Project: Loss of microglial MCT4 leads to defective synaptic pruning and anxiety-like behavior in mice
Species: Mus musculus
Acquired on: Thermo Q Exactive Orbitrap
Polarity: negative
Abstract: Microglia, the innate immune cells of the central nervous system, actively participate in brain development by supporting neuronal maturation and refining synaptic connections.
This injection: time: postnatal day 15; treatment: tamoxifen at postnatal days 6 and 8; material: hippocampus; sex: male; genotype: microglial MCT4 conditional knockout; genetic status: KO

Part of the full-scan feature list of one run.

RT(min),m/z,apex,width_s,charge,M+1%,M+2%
1.40,237.992,4.3e3,14,-,-,-
1.41,117.003,1.7e4,21,-,-,-
1.41,176.956,5.1e3,8,-,-,-
1.41,118.999,3.8e3,10,-,-,-
1.42,162.971,4.4e3,5,-,-,-
1.43,170.905,1.1e4,43,-,-,-
1.43,232.946,4.4e3,8,-,-,-
1.43,98.954,4.0e3,3,-,-,-
1.44,160.014,7.5e3,20,-,-,-
1.44,145.999,6.4e3,25,-,-,-
1.44,192.948,6.2e3,43,-,-,-
1.44,203.029,6.0e3,21,-,-,-
1.44,209.961,4.9e3,16,-,-,-
1.44,141.984,4.7e3,13,-,-,-
1.44,213.185,4.7e3,19,-,-,-
1.44,230.904,4.3e3,6,-,-,-
1.44,87.027,3.3e3,6,-,-,-
1.45,130.982,2.8e4,29,-,-,-
1.45,189.006,2.7e4,28,-,-,-
1.45,200.968,8.9e3,43,-,-,-
1.45,200.880,6.5e3,48,-,-,-
1.45,204.951,6.1e3,19,-,-,-
1.45,274.957,6.0e3,20,-,-,-
1.45,246.962,5.1e3,20,-,-,-
1.45,182.962,5.1e3,11,-,-,-
1.45,227.041,4.5e3,9,-,-,-
1.45,102.987,1.6e4,21,-,-,-
1.45,218.967,3.8e3,4,-,-,-
1.46,223.976,7.3e3,26,-,-,-
1.46,177.039,4.0e3,8,-,-,-
1.46,130.963,4.0e3,5,-,-,-
1.47,206.949,5.0e3,23,-,-,-
1.48,254.997,5.0e3,22,-,-,-
1.50,144.974,3.9e3,11,-,-,-
1.51,312.095,6.4e3,4,-,-,-
1.51,326.110,6.3e3,9,-,-,-
1.51,190.930,5.3e3,5,-,-,-
1.51,222.914,3.9e3,6,-,-,-
1.51,182.962,3.4e3,5,-,-,-
1.51,118.049,3.3e3,4,-,-,-
